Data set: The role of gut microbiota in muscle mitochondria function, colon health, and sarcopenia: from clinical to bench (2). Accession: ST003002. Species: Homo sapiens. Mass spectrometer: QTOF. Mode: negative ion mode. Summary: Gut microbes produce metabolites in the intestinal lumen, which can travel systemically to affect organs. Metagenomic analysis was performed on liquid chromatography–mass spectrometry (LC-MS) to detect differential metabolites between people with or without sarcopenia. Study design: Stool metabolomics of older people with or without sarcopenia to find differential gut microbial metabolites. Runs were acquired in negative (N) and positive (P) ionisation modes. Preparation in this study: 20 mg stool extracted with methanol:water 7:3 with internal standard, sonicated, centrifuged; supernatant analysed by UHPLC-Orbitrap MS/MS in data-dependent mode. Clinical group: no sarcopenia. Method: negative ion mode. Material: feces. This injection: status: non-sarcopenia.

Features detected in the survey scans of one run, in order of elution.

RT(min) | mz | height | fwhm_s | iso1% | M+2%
5.74 | 839.493 | 2.8e2 | 2 | - | -
5.75 | 494.310 | 4.3e2 | 2 | - | -
5.75 | 555.240 | 4.1e2 | 3 | - | -
5.75 | 508.228 | 3.8e2 | 3 | - | -
5.75 | 218.079 | 2.8e2 | 2 | - | -
5.76 | 572.114 | 1.3e3 | 4 | - | -
5.76 | 612.386 | 1.1e3 | 3 | 36 | -
5.76 | 521.272 | 9.8e2 | 4 | - | -
5.76 | 507.204 | 9.0e2 | 2 | - | -
5.76 | 916.507 | 7.3e2 | 3 | 59 | -
5.76 | 529.282 | 6.8e2 | 5 | - | -
5.76 | 82.954 | 6.4e2 | 85 | - | -
5.76 | 536.139 | 4.6e2 | 4 | - | -
5.76 | 527.228 | 1.6e3 | 4 | - | -
5.76 | 343.118 | 8.7e2 | 9 | - | -
5.76 | 922.526 | 3.4e2 | 2 | - | -
5.76 | 895.510 | 3.0e2 | 2 | - | -
5.77 | 136.891 | 3.6e2 | 5 | - | -
5.78 | 283.118 | 1.1e3 | 3 | - | -
5.78 | 489.282 | 8.3e2 | 5 | - | -
5.78 | 503.266 | 8.2e2 | 5 | - | -
5.78 | 331.248 | 6.5e2 | 2 | - | -
5.78 | 595.420 | 5.3e2 | 4 | - | -
5.78 | 103.977 | 4.0e2 | 6 | - | -
5.79 | 568.243 | 4.0e2 | 4 | - | -
5.81 | 439.105 | 4.9e2 | 3 | - | -
5.81 | 278.153 | 4.0e2 | 2 | - | -
5.81 | 522.306 | 1.6e3 | 3 | 40 | -
5.81 | 246.004 | 9.8e2 | 6 | - | -
5.81 | 611.054 | 5.1e2 | 2 | - | -
5.81 | 427.179 | 4.8e2 | 4 | - | -
5.81 | 366.156 | 4.7e2 | 2 | - | -
5.81 | 406.225 | 4.7e2 | 3 | - | -
5.81 | 613.051 | 4.6e2 | 2 | - | -
5.81 | 526.247 | 3.7e2 | 5 | - | -
5.82 | 434.144 | 1.3e3 | 3 | - | -
5.82 | 548.180 | 8.5e2 | 3 | - | -
5.82 | 262.620 | 4.5e2 | 2 | - | -
5.83 | 374.123 | 9.7e2 | 3 | - | -
5.83 | 347.105 | 6.1e2 | 3 | - | -
5.83 | 387.186 | 3.9e2 | 6 | - | -
5.83 | 363.941 | 3.3e2 | 5 | - | -
5.83 | 520.908 | 3.1e2 | 8 | - | -
5.84 | 311.128 | 9.7e2 | 3 | - | -
5.84 | 448.197 | 7.8e2 | 3 | - | -
5.85 | 459.950 | 9.1e2 | 3 | - | -
5.85 | 421.977 | 7.8e2 | 2 | - | -
5.85 | 506.311 | 5.4e2 | 2 | - | -
5.85 | 498.287 | 5.2e2 | 3 | - | -
5.85 | 201.025 | 3.5e2 | 4 | - | -
5.86 | 457.954 | 1.1e3 | 3 | - | -
5.86 | 423.274 | 4.1e2 | 2 | - | -
5.86 | 603.280 | 3.7e2 | 4 | - | -
5.86 | 194.956 | 3.2e2 | 4 | - | -
5.86 | 589.234 | 1.2e3 | 3 | 47 | -
5.86 | 489.297 | 8.2e2 | 3 | - | -
5.86 | 513.341 | 7.9e2 | 3 | - | -
5.86 | 372.192 | 5.5e2 | 10 | - | -
5.87 | 525.211 | 5.3e2 | 6 | - | -
5.87 | 463.222 | 5.0e2 | 7 | - | -
5.87 | 516.316 | 4.4e2 | 2 | - | -
5.88 | 811.533 | 1.7e3 | 2 | 56 | -
5.88 | 566.104 | 1.4e3 | 3 | - | -
5.88 | 568.102 | 1.3e3 | 3 | - | -
5.88 | 392.228 | 1.1e3 | 6 | - | -
5.88 | 813.546 | 1.1e3 | 3 | - | -
5.88 | 468.258 | 9.9e2 | 4 | 35 | -
5.88 | 490.241 | 7.6e2 | 3 | - | -
5.88 | 530.127 | 6.2e2 | 3 | - | -
5.88 | 365.209 | 5.6e2 | 7 | - | -
5.88 | 570.103 | 5.5e2 | 2 | - | -
5.88 | 532.128 | 3.9e2 | 3 | - | -
5.88 | 480.213 | 3.8e2 | 2 | - | -
5.88 | 484.271 | 3.7e2 | 2 | - | -
5.89 | 749.278 | 4.7e2 | 2 | - | -
5.89 | 263.128 | 4.1e2 | 3 | - | -
5.89 | 241.144 | 3.2e2 | 8 | - | -
5.91 | 270.171 | 5.0e2 | 3 | - | -
5.91 | 981.015 | 3.0e2 | 18 | - | -
5.91 | 593.167 | 8.3e2 | 4 | - | -
5.91 | 527.266 | 6.7e2 | 29 | - | -
5.91 | 173.013 | 3.6e2 | 5 | - | -
5.91 | 568.327 | 3.3e2 | 2 | - | -
5.91 | 166.866 | 2.8e2 | 5 | - | -
5.92 | 439.225 | 8.9e2 | 3 | - | -
5.92 | 508.327 | 8.7e2 | 3 | - | -
5.92 | 397.168 | 5.7e2 | 8 | - | -
5.93 | 605.296 | 1.5e3 | 8 | 35 | -
5.93 | 177.845 | 3.4e2 | 4 | - | -
5.93 | 668.290 | 3.3e2 | 6 | - | -
5.94 | 463.269 | 8.2e2 | 3 | - | -
5.94 | 257.174 | 5.0e2 | 13 | - | -
5.94 | 203.832 | 4.8e2 | 31 | - | -
5.95 | 220.846 | 4.9e2 | 26 | - | -
5.95 | 179.841 | 3.8e2 | 4 | - | -
5.95 | 136.891 | 3.4e2 | 4 | - | -
5.96 | 222.830 | 5.1e2 | 80 | - | -
5.96 | 211.000 | 3.8e2 | 6 | - | -
5.96 | 311.998 | 3.6e2 | 10 | - | -
5.96 | 429.194 | 1.4e3 | 4 | 30 | -
5.96 | 194.928 | 8.0e2 | 30 | - | -
5.96 | 125.874 | 3.5e2 | 4 | - | -
5.97 | 253.827 | 3.5e2 | 10 | - | -
5.99 | 259.816 | 1.4e3 | 31 | - | -
5.99 | 257.082 | 8.8e2 | 3 | - | -
5.99 | 223.840 | 4.8e2 | 66 | - | -
5.99 | 255.159 | 3.1e2 | 5 | - | -
6.00 | 413.199 | 1.3e3 | 6 | - | -
6.00 | 427.178 | 6.6e2 | 4 | - | -
6.00 | 225.926 | 1.3e3 | 26 | - | -
6.00 | 633.310 | 8.7e2 | 3 | - | -
6.01 | 464.301 | 7.8e2 | 3 | - | -
6.01 | 210.950 | 5.2e2 | 13 | - | -
6.01 | 198.907 | 4.5e2 | 20 | - | -
6.01 | 103.977 | 3.2e2 | 16 | - | -
6.03 | 393.194 | 4.5e2 | 9 | - | -
6.03 | 385.168 | 4.3e2 | 3 | - | -
6.03 | 486.222 | 3.4e2 | 5 | - | -
6.03 | 166.865 | 3.0e2 | 3 | - | -
6.04 | 167.144 | 5.1e2 | 5 | - | -
6.05 | 192.958 | 8.5e2 | 31 | - | -
6.05 | 391.982 | 4.7e2 | 2 | - | -
6.05 | 258.819 | 3.8e2 | 19 | - | -
6.05 | 243.160 | 3.7e2 | 8 | - | -
6.05 | 558.122 | 3.3e2 | 2 | - | -
6.05 | 211.133 | 9.6e2 | 3 | - | -
6.05 | 356.006 | 5.5e2 | 2 | - | -
6.05 | 218.006 | 3.1e2 | 3 | - | -
6.06 | 354.009 | 6.8e2 | 3 | - | -
6.06 | 251.126 | 6.6e2 | 2 | - | -
6.06 | 256.822 | 4.1e2 | 13 | - | -
6.06 | 330.086 | 3.2e2 | 2 | - | -
6.06 | 219.797 | 3.1e2 | 2 | - | -
6.07 | 448.305 | 9.5e2 | 3 | - | -
6.07 | 170.886 | 4.2e2 | 16 | - | -
6.07 | 173.012 | 3.6e2 | 5 | - | -
6.08 | 561.316 | 6.6e2 | 3 | - | -
6.08 | 440.093 | 3.1e2 | 2 | - | -
6.08 | 531.299 | 2.7e2 | 4 | - | -
6.08 | 467.298 | 2.7e2 | 8 | - | -
6.09 | 488.239 | 1.5e3 | 4 | 27 | -
6.09 | 438.094 | 8.7e2 | 3 | - | -
6.09 | 119.947 | 3.4e2 | 14 | - | -
6.09 | 269.136 | 3.0e2 | 9 | - | -
6.09 | 254.949 | 2.9e2 | 4 | - | -
6.10 | 211.946 | 5.6e2 | 22 | - | -
6.10 | 520.908 | 3.3e2 | 12 | - | -
6.10 | 363.941 | 3.1e2 | 28 | - | -
6.10 | 255.159 | 2.8e2 | 4 | - | -
6.10 | 499.917 | 2.6e2 | 3 | - | -
6.10 | 364.938 | 2.4e2 | 4 | - | -
6.10 | 471.285 | 1.3e3 | 3 | 24 | 30
6.11 | 541.280 | 3.4e2 | 4 | - | -
6.12 | 541.246 | 5.6e2 | 5 | - | -
6.12 | 373.166 | 2.9e2 | 4 | - | -
6.12 | 393.276 | 2.5e2 | 5 | - | -
6.13 | 554.203 | 4.5e2 | 19 | - | -
6.13 | 540.272 | 4.0e2 | 2 | - | -
6.13 | 241.793 | 3.3e2 | 16 | - | -
6.13 | 218.877 | 3.1e2 | 7 | - | -
6.14 | 287.223 | 8.8e2 | 3 | - | -
6.15 | 194.956 | 3.9e2 | 15 | - | -
6.15 | 195.933 | 6.7e2 | 29 | - | -
6.17 | 343.127 | 4.7e2 | 3 | - | -
6.17 | 572.115 | 4.3e2 | 3 | - | -
6.18 | 229.144 | 1.4e3 | 3 | - | -
6.18 | 568.119 | 1.3e3 | 3 | 34 | 96
6.18 | 489.282 | 6.8e2 | 3 | - | -
6.18 | 465.237 | 5.8e2 | 3 | - | -
6.18 | 492.256 | 5.7e2 | 3 | - | -
6.18 | 532.143 | 5.7e2 | 3 | - | -
6.18 | 527.228 | 5.0e2 | 3 | - | -
6.18 | 298.144 | 4.6e2 | 4 | - | -
6.18 | 981.016 | 2.6e2 | 3 | - | -
6.19 | 983.990 | 4.3e2 | 236 | - | -
6.19 | 268.953 | 3.5e2 | 17 | - | -
6.19 | 534.140 | 3.3e2 | 2 | - | -
6.19 | 103.977 | 3.1e2 | 2 | - | -
6.19 | 238.578 | 2.8e2 | 4 | - | -
6.20 | 556.218 | 8.7e2 | 6 | - | -
6.20 | 518.309 | 5.2e2 | 3 | - | -
6.20 | 158.847 | 2.9e2 | 4 | - | -
6.20 | 493.222 | 1.1e3 | 6 | 30 | -
6.20 | 652.296 | 6.8e2 | 27 | 44 | -
6.20 | 525.251 | 6.5e2 | 5 | 46 | -
6.20 | 1061.549 | 3.4e2 | 3 | - | -
6.21 | 543.294 | 5.5e2 | 3 | - | -
6.21 | 423.274 | 5.5e2 | 4 | - | -
6.21 | 652.229 | 4.7e2 | 3 | - | -
6.21 | 590.237 | 3.4e2 | 2 | - | -
6.21 | 455.205 | 3.2e2 | 2 | - | -
6.21 | 78.959 | 2.9e2 | 3 | - | -
6.22 | 676.068 | 1.5e3 | 3 | 24 | 74
6.22 | 629.219 | 8.9e2 | 2 | - | -
6.22 | 129.092 | 8.4e2 | 4 | - | -
6.22 | 257.168 | 8.3e2 | 4 | - | -
6.22 | 987.474 | 7.7e2 | 3 | - | -
6.22 | 613.194 | 7.5e2 | 2 | - | -
6.22 | 587.286 | 5.1e2 | 4 | - | -
6.22 | 382.162 | 4.1e2 | 2 | - | -
6.22 | 650.280 | 4.0e2 | 2 | - | -
6.22 | 625.276 | 3.5e2 | 3 | - | -
6.22 | 687.270 | 2.6e2 | 3 | - | -
6.22 | 768.860 | 2.5e2 | 5 | - | -
6.23 | 332.125 | 5.7e2 | 4 | - | -
6.23 | 600.205 | 5.7e2 | 2 | - | -
6.23 | 204.030 | 4.3e2 | 3 | - | -
6.23 | 305.150 | 3.5e2 | 11 | - | -
6.24 | 393.268 | 5.5e2 | 3 | - | -
6.24 | 485.220 | 4.6e2 | 4 | - | -
6.24 | 153.868 | 3.8e2 | 5 | - | -
6.24 | 257.130 | 3.6e2 | 2 | - | -
6.25 | 541.280 | 5.1e2 | 5 | - | -
6.25 | 495.214 | 4.7e2 | 2 | - | -
6.25 | 520.909 | 3.8e2 | 10 | - | -
6.25 | 620.078 | 3.7e2 | 3 | - | -
6.25 | 159.044 | 3.5e2 | 2 | - | -
6.25 | 173.013 | 3.2e2 | 5 | - | -
6.25 | 256.822 | 2.7e2 | 8 | - | -
6.25 | 210.949 | 3.2e2 | 5 | - | -
6.26 | 299.185 | 5.1e2 | 5 | - | -
6.26 | 249.015 | 4.3e2 | 3 | - | -
6.26 | 607.311 | 3.7e2 | 6 | - | -
6.26 | 215.165 | 3.2e2 | 2 | - | -
6.27 | 166.866 | 2.7e2 | 2 | - | -
6.28 | 343.045 | 8.5e2 | 6 | - | -
6.28 | 198.907 | 4.8e2 | 5 | - | -
6.28 | 307.117 | 4.4e2 | 2 | - | -
6.29 | 465.193 | 6.4e2 | 5 | - | -
6.30 | 698.103 | 9.7e2 | 3 | 33 | 74
6.30 | 413.165 | 8.9e2 | 4 | - | -
6.30 | 734.078 | 4.3e2 | 2 | - | -
6.30 | 618.224 | 1.7e3 | 4 | 40 | -
6.30 | 1043.470 | 1.3e3 | 3 | 74 | -
6.30 | 671.205 | 1.3e3 | 3 | 27 | -
6.30 | 673.164 | 7.6e2 | 4 | 50 | -
6.30 | 687.231 | 7.3e2 | 3 | 52 | -
6.30 | 658.216 | 6.9e2 | 3 | - | -
6.30 | 736.076 | 3.7e2 | 2 | - | -
6.31 | 634.218 | 1.1e3 | 4 | 37 | -
6.31 | 875.495 | 6.0e2 | 3 | - | -
6.31 | 912.477 | 3.6e2 | 2 | - | -
6.31 | 554.346 | 3.5e2 | 2 | - | -
6.32 | 463.222 | 1.4e3 | 5 | 28 | -
6.32 | 571.223 | 1.3e3 | 5 | 44 | -
6.32 | 877.510 | 1.0e3 | 4 | 59 | -
6.32 | 525.212 | 1.0e3 | 5 | - | -
6.32 | 833.515 | 9.5e2 | 4 | 49 | -
6.32 | 587.218 | 8.5e2 | 4 | - | -
6.32 | 570.099 | 5.9e2 | 5 | - | -
6.32 | 548.169 | 3.7e2 | 2 | - | -
6.32 | 897.478 | 2.7e2 | 2 | - | -
6.33 | 530.128 | 1.5e3 | 4 | 23 | 59
6.33 | 369.171 | 5.0e2 | 15 | - | -
6.33 | 589.167 | 4.7e2 | 3 | - | -
6.33 | 257.174 | 4.2e2 | 5 | - | -
6.33 | 821.485 | 4.0e2 | 2 | - | -
6.33 | 327.124 | 3.9e2 | 10 | - | -
6.33 | 493.310 | 3.6e2 | 7 | - | -
6.33 | 607.419 | 3.5e2 | 4 | - | -
6.33 | 587.174 | 3.2e2 | 4 | - | -
6.34 | 487.266 | 8.7e2 | 6 | 39 | -
6.34 | 390.119 | 4.0e2 | 10 | - | -
6.34 | 563.253 | 3.2e2 | 5 | - | -
6.34 | 158.847 | 2.6e2 | 2 | - | -
6.35 | 501.250 | 6.6e2 | 5 | - | -
6.35 | 629.224 | 5.6e2 | 3 | - | -
6.35 | 553.224 | 3.3e2 | 3 | - | -
6.35 | 623.306 | 3.3e2 | 15 | - | -
6.35 | 566.226 | 3.1e2 | 4 | - | -
6.35 | 495.330 | 2.3e2 | 4 | - | -
6.36 | 570.341 | 6.2e2 | 2 | - | -
6.36 | 243.159 | 3.1e2 | 3 | - | -
6.37 | 524.340 | 5.0e2 | 3 | - | -
6.37 | 103.977 | 4.3e2 | 29 | - | -
6.37 | 752.374 | 4.2e2 | 3 | - | -
6.38 | 366.173 | 1.4e3 | 10 | - | -
6.38 | 559.253 | 5.4e2 | 2 | - | -
6.39 | 373.168 | 4.9e2 | 14 | - | -
6.39 | 329.232 | 4.1e2 | 7 | - | -
6.39 | 529.282 | 3.9e2 | 19 | - | -
6.39 | 485.221 | 3.6e2 | 6 | - | -
6.40 | 466.243 | 8.0e2 | 4 | - | -
6.40 | 603.249 | 7.8e2 | 3 | - | -
6.40 | 607.311 | 4.9e2 | 21 | - | -
6.40 | 955.968 | 4.7e2 | 367 | - | -
6.40 | 452.135 | 2.9e2 | 2 | - | -
6.40 | 225.571 | 2.7e2 | 2 | - | -
6.41 | 439.224 | 1.0e3 | 4 | - | -
6.41 | 223.170 | 1.0e3 | 3 | - | -
6.41 | 412.187 | 5.2e2 | 7 | - | -
6.41 | 467.298 | 4.8e2 | 3 | - | -
6.41 | 327.217 | 4.8e2 | 3 | - | -
6.41 | 203.832 | 3.5e2 | 5 | - | -
6.41 | 181.160 | 3.3e2 | 3 | - | -
6.41 | 605.294 | 3.2e2 | 8 | - | -
6.42 | 513.287 | 1.2e3 | 6 | 40 | -
6.42 | 511.236 | 6.4e2 | 4 | - | -
6.42 | 875.496 | 6.0e2 | 2 | - | -
6.42 | 943.487 | 4.5e2 | 2 | - | -
6.42 | 564.089 | 4.4e2 | 3 | - | -
6.42 | 1061.545 | 4.1e2 | 2 | - | -
6.42 | 305.150 | 3.2e2 | 8 | - | -
6.42 | 499.917 | 2.8e2 | 5 | - | -
6.43 | 463.269 | 1.5e3 | 3 | 29 | -
6.43 | 556.218 | 1.3e3 | 5 | 34 | -
6.43 | 434.144 | 5.7e2 | 2 | - | -
6.43 | 572.185 | 5.6e2 | 4 | - | -
6.43 | 965.469 | 5.5e2 | 3 | - | -
6.43 | 285.124 | 5.2e2 | 9 | - | -
6.44 | 569.207 | 7.4e2 | 4 | - | -
6.44 | 1059.530 | 3.9e2 | 4 | - | -
6.45 | 263.128 | 7.9e2 | 3 | - | -
6.45 | 554.346 | 9.6e2 | 3 | 33 | -
6.45 | 591.189 | 4.8e2 | 4 | - | -
6.45 | 603.279 | 4.6e2 | 11 | - | -
6.45 | 449.290 | 4.0e2 | 7 | - | -
6.46 | 371.149 | 8.8e2 | 3 | - | -
6.46 | 375.184 | 6.7e2 | 9 | - | -
6.47 | 317.150 | 1.0e3 | 11 | - | -
6.47 | 141.128 | 8.4e2 | 40 | - | -
6.47 | 380.189 | 3.9e2 | 3 | - | -
6.48 | 618.410 | 7.1e2 | 3 | - | -
6.48 | 587.222 | 5.1e2 | 3 | - | -
6.48 | 515.301 | 4.3e2 | 18 | - | -
6.48 | 698.102 | 3.6e2 | 2 | - | -
6.48 | 513.211 | 3.4e2 | 2 | - | -
6.49 | 454.189 | 6.5e2 | 3 | - | -
6.50 | 418.212 | 1.5e3 | 4 | 31 | -
6.50 | 416.197 | 1.2e3 | 4 | 37 | -
6.50 | 329.232 | 9.7e2 | 3 | - | -
6.50 | 481.208 | 6.0e2 | 4 | - | -
6.50 | 479.193 | 3.5e2 | 4 | - | -
6.50 | 392.228 | 4.0e2 | 2 | - | -
6.51 | 539.267 | 3.8e2 | 4 | - | -
6.51 | 289.155 | 3.5e2 | 2 | - | -
6.51 | 489.238 | 2.7e2 | 2 | - | -
6.52 | 631.274 | 4.7e2 | 2 | - | -
6.52 | 376.114 | 3.6e2 | 2 | - | -
6.53 | 509.347 | 7.3e2 | 7 | - | -
6.53 | 551.304 | 5.3e2 | 37 | - | -
6.53 | 589.235 | 4.2e2 | 9 | - | -
6.53 | 705.279 | 3.9e2 | 2 | - | -
6.53 | 469.100 | 3.4e2 | 3 | - | -
6.53 | 145.864 | 3.0e2 | 5 | - | -
6.54 | 197.905 | 5.8e2 | 32 | - | -
6.54 | 483.250 | 5.3e2 | 4 | - | -
6.54 | 485.303 | 4.4e2 | 9 | - | -
6.54 | 413.196 | 6.8e2 | 5 | - | -
6.55 | 291.159 | 1.6e3 | 3 | - | -
6.55 | 257.172 | 3.7e2 | 26 | - | -
6.55 | 336.145 | 3.2e2 | 2 | - | -
6.56 | 227.129 | 8.3e2 | 4 | - | -
6.56 | 561.309 | 3.2e2 | 4 | - | -
6.56 | 364.938 | 2.4e2 | 5 | - | -
6.57 | 550.319 | 1.1e3 | 4 | - | -
6.58 | 605.294 | 2.7e2 | 5 | - | -
6.59 | 377.257 | 6.2e2 | 3 | - | -
6.59 | 529.211 | 4.9e2 | 2 | - | -
6.59 | 404.275 | 4.8e2 | 3 | - | -
6.59 | 172.883 | 3.1e2 | 14 | - | -
6.59 | 401.301 | 8.1e2 | 3 | - | -
6.60 | 443.255 | 1.2e3 | 3 | 34 | 31
6.60 | 470.273 | 8.3e2 | 3 | - | -
6.60 | 420.203 | 4.7e2 | 3 | - | -
6.60 | 483.242 | 3.6e2 | 3 | - | -
6.60 | 768.862 | 2.5e2 | 5 | - | -
6.61 | 571.223 | 6.3e2 | 3 | - | -
6.61 | 256.822 | 3.1e2 | 14 | - | -
6.62 | 321.206 | 6.7e2 | 3 | - | -
6.62 | 510.252 | 4.7e2 | 11 | - | -
6.62 | 523.236 | 3.0e2 | 2 | - | -
6.62 | 981.016 | 2.8e2 | 2 | - | -
6.63 | 497.217 | 1.6e3 | 3 | 35 | -
6.63 | 533.192 | 1.5e3 | 3 | 36 | 35
6.63 | 560.212 | 1.0e3 | 3 | - | -
6.63 | 59.015 | 9.1e2 | 33 | - | -
6.63 | 254.623 | 4.1e2 | 8 | - | -
6.63 | 203.832 | 4.0e2 | 19 | - | -
6.63 | 482.179 | 3.4e2 | 3 | - | -
6.63 | 194.956 | 3.3e2 | 9 | - | -
6.64 | 441.240 | 5.8e2 | 9 | - | -
6.64 | 485.220 | 4.7e2 | 8 | - | -
6.64 | 145.864 | 4.1e2 | 8 | - | -
6.64 | 329.232 | 3.1e2 | 8 | - | -
6.64 | 449.289 | 8.0e2 | 5 | - | -
6.64 | 539.265 | 3.6e2 | 4 | - | -
6.64 | 468.259 | 3.6e2 | 2 | - | -
6.64 | 485.303 | 3.3e2 | 3 | - | -
6.64 | 220.846 | 3.3e2 | 15 | - | -
6.64 | 529.281 | 3.3e2 | 5 | - | -
6.65 | 141.017 | 9.3e2 | 31 | - | -
6.65 | 570.239 | 6.6e2 | 3 | - | -
6.65 | 495.331 | 4.0e2 | 6 | - | -
6.66 | 222.952 | 1.1e3 | 31 | - | -
6.66 | 389.268 | 4.6e2 | 5 | - | -
6.67 | 652.229 | 5.1e2 | 2 | - | -
6.67 | 491.207 | 4.6e2 | 6 | - | -
6.67 | 406.268 | 4.2e2 | 9 | - | -
6.67 | 373.166 | 2.8e2 | 3 | - | -
